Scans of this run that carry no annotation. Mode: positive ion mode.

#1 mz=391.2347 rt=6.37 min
strong: 105.031	119.046	149.056	163.070	391.236. medium: 150.058	164.074	389.238.

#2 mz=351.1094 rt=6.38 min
strong: 351.109. medium: 151.108. weak: 81.032	81.067	93.067	95.082	105.030	105.067	107.082	119.084	133.099	149.056	165.122	277.211.

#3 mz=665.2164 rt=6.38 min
strong: 337.094	351.109. medium: 338.097	352.112. weak: 335.114.

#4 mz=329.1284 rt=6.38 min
strong: 119.046	149.055	163.070. medium: 105.030	120.049	150.058	164.074. weak: 91.053.

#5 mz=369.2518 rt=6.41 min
strong: 133.097	151.107	277.206. medium: 81.032	81.069	93.067	95.046	105.067	107.082	109.097	147.112	161.128	165.122	249.213.

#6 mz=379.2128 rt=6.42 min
strong: 175.009. medium: 105.030	176.013	193.021	249.080. weak: 141.087	267.151.

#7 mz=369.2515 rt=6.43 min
strong: 151.107	277.206. medium: 81.032	81.068	95.046	105.067	107.082	109.098	133.097	136.996	147.112	161.127	165.122	249.213.

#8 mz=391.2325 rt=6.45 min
strong: 391.234. medium: 105.029	149.055	163.068	164.074	387.137. weak: 85.026	215.016	389.232.

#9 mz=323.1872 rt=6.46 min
strong: 136.995. medium: 109.001	155.005. weak: 137.999	211.066.

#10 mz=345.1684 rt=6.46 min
strong: 105.030	289.107	345.169. medium: 163.070	215.037	233.046. weak: 106.034	149.055	158.975	164.074	290.111.

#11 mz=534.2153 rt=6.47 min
strong: 149.055. medium: 105.030	150.058	193.080.

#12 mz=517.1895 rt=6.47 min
strong: 149.055. medium: 105.030	150.058	193.079.

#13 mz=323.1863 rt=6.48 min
strong: 136.995. medium: 109.001	155.005. weak: 211.065.

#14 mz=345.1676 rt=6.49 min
strong: 105.030	163.070	289.108	345.167. medium: 106.034	164.073	233.045. weak: 95.045	131.083	149.054	215.014	215.036	290.109.

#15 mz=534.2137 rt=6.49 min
strong: 149.054. medium: 105.030	150.057	193.080. weak: 113.056	351.132.

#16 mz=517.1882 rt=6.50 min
strong: 149.054	459.232. medium: 104.104	105.030	146.977	150.058	313.261	460.234	478.311. weak: 86.094	113.056	184.066	193.080	515.292.

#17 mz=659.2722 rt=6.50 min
strong: 345.167. medium: 289.105	337.092	346.172. weak: 338.098	347.148.

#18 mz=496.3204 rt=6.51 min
strong: 184.066. medium: 86.094	104.103	124.995	185.069	313.262	496.321. weak: 258.100	478.311.

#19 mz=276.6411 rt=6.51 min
strong: 104.103	124.996	130.997	184.066	216.970. medium: 95.083	105.029	112.986	149.008	162.941	180.950	190.955	198.958	210.957.

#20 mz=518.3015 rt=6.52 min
strong: 104.103	459.230. medium: 86.093	146.976	149.053	184.066	313.261	314.265	460.233	478.309	518.303. weak: 461.237	479.312	515.799.

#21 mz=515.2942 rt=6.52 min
strong: 104.103	459.230. medium: 86.094	146.976	149.054	184.065	313.261	460.233	478.312	485.758	515.295. weak: 314.266	478.241	479.314.

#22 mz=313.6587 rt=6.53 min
strong: 105.030	149.054. medium: 150.057	184.065. weak: 104.103.

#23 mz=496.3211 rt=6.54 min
strong: 184.066. medium: 86.094	104.103	124.995	185.069	313.262	496.321. weak: 258.100	478.311.

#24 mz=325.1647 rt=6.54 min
strong: 98.981	138.973	156.984. medium: 110.979	136.994	213.044.

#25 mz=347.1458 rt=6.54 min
strong: 155.063	235.025	291.085	347.146. medium: 136.048	160.954	178.964	215.010	233.076	236.026	292.091	345.172.

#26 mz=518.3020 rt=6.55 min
strong: 104.103	184.066	459.231. medium: 86.093	146.976	149.054	313.261	314.264	460.234	478.308	515.300	518.302. weak: 105.106	124.994.

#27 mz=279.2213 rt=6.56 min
strong: 67.053	81.068	95.082	109.098	131.081. medium: 93.065	107.080	119.081	121.097	135.111	147.113	149.092	184.065	215.012.

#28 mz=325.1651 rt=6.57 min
strong: 98.981	138.973	156.984. medium: 105.029	110.980	136.995	213.043	215.014. weak: 109.000	116.989	155.004.

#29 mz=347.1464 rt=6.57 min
strong: 105.029	106.033	163.069	164.073. medium: 107.036	149.054	165.076	197.006	215.014	235.026	291.084	347.149. weak: 95.046	155.060.

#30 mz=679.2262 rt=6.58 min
strong: 337.092	365.122. medium: 338.095	366.125. weak: 335.178	353.187.

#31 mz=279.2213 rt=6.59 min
strong: 81.067	95.082. medium: 67.053	79.053	93.067	107.081	109.097	121.097	123.112	131.081	133.095	135.111	197.003	215.015.

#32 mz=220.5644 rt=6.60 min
strong: 105.031	178.995	197.004	215.015. medium: 77.035	95.046	150.978	160.984	168.986	198.009	216.018. weak: 106.035	132.968	180.993.

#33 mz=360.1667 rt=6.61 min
strong: 105.030	163.069. medium: 106.033	164.072	197.005	215.014. weak: 178.995.

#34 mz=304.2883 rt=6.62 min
strong: 91.051	212.229	304.289. medium: 92.055	213.233.

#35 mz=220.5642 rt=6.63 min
strong: 105.030	178.996	197.004	215.015. medium: 77.037	95.047	106.036	148.983	150.978	160.987	168.987	179.997	216.020	217.014.

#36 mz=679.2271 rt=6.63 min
strong: 337.092	365.122. medium: 338.095	366.125. weak: 335.207	676.378	676.879.

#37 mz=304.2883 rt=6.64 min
strong: 91.051	212.229	304.289. medium: 92.055	213.232.

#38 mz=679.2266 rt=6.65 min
strong: 337.092	365.122. medium: 338.095	366.125	676.377	676.878. weak: 677.379.

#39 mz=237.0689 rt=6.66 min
strong: 105.030	215.015. medium: 95.046	149.042	160.985	163.069	167.051	178.996	193.068	197.006	219.081. weak: 77.037	131.033	147.029.

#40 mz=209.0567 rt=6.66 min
strong: 105.030	149.054. medium: 77.037	95.047	150.053. weak: 197.007.

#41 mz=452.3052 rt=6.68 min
strong: 145.117	155.065	163.126. medium: 89.057	101.093	107.067	111.040	156.068	157.080	173.074	217.099	255.149	261.123	317.184.

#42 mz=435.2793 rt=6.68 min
strong: 155.064. medium: 89.057	101.093	111.040	145.118	156.068	157.080	163.127	173.074	217.100	317.184. weak: 107.067	127.070	261.123.

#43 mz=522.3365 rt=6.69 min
strong: 184.066. medium: 104.103	124.995	185.069	522.336. weak: 86.094	258.100	339.276	504.326.

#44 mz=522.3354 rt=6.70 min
strong: 184.066. medium: 104.103	124.995	185.069	522.336. weak: 86.094	258.099	339.276	504.325.

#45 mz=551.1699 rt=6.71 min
strong: 149.054. medium: 105.030	150.057	193.078.

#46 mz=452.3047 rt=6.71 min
strong: 155.064	163.127. medium: 89.056	105.030	107.067	111.039	145.117	156.067	157.080	173.072	217.099	255.148	317.183	331.139.

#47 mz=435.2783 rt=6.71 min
strong: 155.064. medium: 89.057	105.030	111.040	145.117	149.054	156.066	157.080	163.070	163.126	173.075	217.099	317.186. weak: 113.055.

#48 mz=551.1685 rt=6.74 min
strong: 149.053. medium: 105.029	150.057	163.069	193.078	333.081.

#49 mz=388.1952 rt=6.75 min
strong: 105.029	163.068. medium: 164.072. weak: 149.056	149.122.

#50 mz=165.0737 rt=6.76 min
strong: 95.045	105.031. medium: 77.036	106.034. weak: 96.049.

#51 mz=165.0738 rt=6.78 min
strong: 95.045	105.031. medium: 77.036	106.034. weak: 96.049.

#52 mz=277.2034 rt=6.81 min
strong: 79.051	81.030	81.067	91.051	93.067	95.045	95.080	105.066	107.081	119.079	133.095	151.105	165.121	277.204.

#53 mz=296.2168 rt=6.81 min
strong: 79.052	81.031	81.067	91.051	93.066	95.045	105.065	107.081	133.095	151.105	165.120	277.204. medium: 119.080	147.110.

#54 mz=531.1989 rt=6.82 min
strong: 105.029	163.068	301.096	362.112	399.094	503.115	521.125. medium: 164.071	215.013	319.034	381.083	400.097	504.118	522.129.

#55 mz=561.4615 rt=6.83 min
strong: 561.461. medium: 95.081	109.096	293.233	307.249	321.263	405.353	419.368	433.382	449.342	463.359	543.453	544.453	559.356.

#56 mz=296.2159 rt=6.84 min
strong: 81.030	81.066	93.066	95.045	95.081	107.080	133.094	151.105	165.119	215.012	277.203. medium: 79.051	91.051	119.081.

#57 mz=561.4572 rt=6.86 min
strong: 561.458. medium: 95.080	109.095	121.058	133.079	293.232	307.247	321.262	405.351	419.366	449.338	463.354	543.449. weak: 89.055.

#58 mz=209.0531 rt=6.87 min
strong: 105.028	149.052. medium: 77.035	95.045	150.056	160.985	178.992	189.033	197.001.

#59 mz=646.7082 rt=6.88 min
strong: 89.055	121.058	133.079	177.102	247.192. medium: 80.051	102.063	124.074	144.069	165.081	291.215	407.181	451.206	495.228.

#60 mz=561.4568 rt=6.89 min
strong: 561.457. medium: 89.055	95.080	109.095	121.058	133.079	293.231	307.246	321.261	405.352	419.365	449.338	463.352	543.447.

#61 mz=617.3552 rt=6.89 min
strong: 89.055	121.058	124.074	133.079	177.103	247.192. medium: 102.063	146.086	147.072	165.082	291.216	407.181	451.206	495.231.

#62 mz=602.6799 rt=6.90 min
strong: 89.055	121.058	133.079	177.102	247.192. medium: 102.062	124.074	147.072	165.081	291.216	365.115	407.181	451.206	495.229.

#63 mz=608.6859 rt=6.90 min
strong: 89.055	121.058	133.079	177.103	247.191	291.216	605.391	606.394. medium: 124.074	144.069	147.071	165.081	407.182	451.207.

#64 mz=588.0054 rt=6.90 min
strong: 89.055	121.058	133.079	177.102	247.192. medium: 102.062	124.074	146.085	147.072	165.082	291.216	407.182	451.206	495.229.

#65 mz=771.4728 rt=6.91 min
strong: 89.059	133.083	177.109	247.201	291.226	768.441	768.946. medium: 102.066	121.063	124.078	155.097	165.088	166.087	769.454.

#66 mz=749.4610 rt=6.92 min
strong: 89.058	133.083	177.109	247.201	291.226	746.427	746.931. medium: 102.066	121.062	124.078	146.091	155.096	165.088	747.435.

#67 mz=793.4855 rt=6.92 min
strong: 89.058	133.083	177.109	247.200	291.226	790.452	790.959. medium: 121.062	124.078	144.074	165.087	166.088	451.222	791.465.

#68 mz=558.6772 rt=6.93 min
strong: 89.058	121.062	133.083	177.109	247.201. medium: 102.066	124.079	147.077	165.088	291.226	307.257	407.196	451.223	543.469.

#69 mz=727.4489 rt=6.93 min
strong: 89.059	133.083	177.109	247.201	291.227	724.414	724.917. medium: 102.066	121.062	124.079	146.091	155.096	165.088	725.420.

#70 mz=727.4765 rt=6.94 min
strong: 89.062	133.088	177.115	247.210	291.237	724.441	724.944. medium: 87.046	102.070	121.067	124.083	155.102	165.094	725.447.

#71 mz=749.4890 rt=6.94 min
strong: 89.062	133.088	177.115	247.210	291.237	746.454	746.957. medium: 102.070	121.067	124.084	155.102	165.094	221.143	747.462.

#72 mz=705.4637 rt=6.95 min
strong: 89.062	121.067	133.088	177.116	247.210	291.237	702.428	702.930. medium: 102.070	124.083	147.083	155.102	165.094	703.434.

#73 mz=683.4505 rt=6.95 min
strong: 89.062	121.067	133.088	177.115	247.210	291.237	680.415	680.917. medium: 102.070	124.083	147.083	155.102	165.094	681.419.

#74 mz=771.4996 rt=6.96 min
strong: 89.062	133.088	177.115	247.210	291.237	768.469	768.972	769.478. medium: 102.069	121.067	124.083	144.080	165.094	166.094.

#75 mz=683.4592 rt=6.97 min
strong: 89.063	121.069	133.090	177.118	247.213	291.241	680.424	680.925. medium: 102.071	124.085	147.085	155.104	165.096	681.427.

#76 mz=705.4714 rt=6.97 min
strong: 89.063	121.069	133.090	177.118	247.213	291.241	702.437	702.940. medium: 102.071	124.085	147.085	155.104	165.096	703.440.

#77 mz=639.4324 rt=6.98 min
strong: 89.063	121.069	133.090	177.118	247.213	291.241	636.396	636.898. medium: 102.071	124.085	147.085	155.104	165.096	637.399.

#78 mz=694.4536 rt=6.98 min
strong: 89.063	133.090	177.117	247.213	291.241	451.243. medium: 121.069	144.081	147.085	165.096	166.096	221.146	407.217	495.272.

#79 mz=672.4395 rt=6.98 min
strong: 89.063	133.090	177.117	247.213	291.241	407.216	451.243. medium: 85.104	121.069	144.081	147.085	165.096	166.096	495.271.

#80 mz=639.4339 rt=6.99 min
strong: 89.063	121.069	133.091	177.118	247.215	291.242	636.398	636.900	637.401. medium: 102.072	124.085	147.086	155.105	165.097.

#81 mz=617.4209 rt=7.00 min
strong: 89.063	121.069	133.091	177.119	247.214	291.242	614.385	614.886	615.388. medium: 102.072	124.086	146.099	147.086	165.097.

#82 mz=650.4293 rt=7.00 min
strong: 89.063	133.090	177.119	247.214	291.243	407.219	451.247. medium: 121.069	144.083	147.086	149.101	165.097	166.097	495.274.

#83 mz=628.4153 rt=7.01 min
strong: 89.064	121.069	133.091	177.118	247.215	291.243	407.219	451.247. medium: 144.082	147.086	165.097	166.097	248.218	495.275.

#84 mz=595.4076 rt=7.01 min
strong: 89.063	121.069	133.091	177.119	247.214	592.370	592.872	593.374. medium: 102.072	124.086	147.086	155.105	165.097	291.243.

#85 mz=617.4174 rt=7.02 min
strong: 89.064	121.069	133.091	177.119	247.215	614.385	614.887. medium: 102.072	124.086	147.086	165.097	291.243	451.247	615.389.

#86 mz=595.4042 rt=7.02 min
strong: 89.063	121.069	133.091	177.119	247.215	592.371	592.873	593.375. medium: 102.072	124.086	147.086	165.097	291.242	451.248.

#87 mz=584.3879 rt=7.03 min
strong: 89.064	121.069	133.091	177.119	247.215	291.243	407.220	451.248	495.276. medium: 144.082	147.086	149.102	165.097	363.190.

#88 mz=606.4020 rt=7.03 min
strong: 89.063	121.069	133.091	147.086	177.119	247.215	291.242	407.219	451.247	495.274. medium: 144.082	149.101	165.097	221.147.

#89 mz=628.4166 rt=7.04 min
strong: 89.063	121.069	133.091	177.119	247.215	291.242	451.248. medium: 144.083	147.085	149.101	165.098	166.097	407.219	495.274.

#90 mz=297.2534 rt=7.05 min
strong: 95.090	169.129. medium: 67.058	79.058	81.074	93.074	107.089	109.105	121.106	135.122	149.138	155.149	170.132	279.243.

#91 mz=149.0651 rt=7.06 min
strong: 77.043	105.039. medium: 95.053	106.040	106.052	149.065. weak: 95.029.

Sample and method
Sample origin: Homo sapiens
Instrument: maXis
Preparation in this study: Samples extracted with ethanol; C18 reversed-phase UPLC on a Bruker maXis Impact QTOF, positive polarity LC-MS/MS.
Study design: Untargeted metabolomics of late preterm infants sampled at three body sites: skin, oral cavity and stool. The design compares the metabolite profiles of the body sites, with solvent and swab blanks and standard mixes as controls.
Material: feces
Method: C18 RP-UPLC maXis Impact positive mode
Clinical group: healthy late preterm infant
Tags: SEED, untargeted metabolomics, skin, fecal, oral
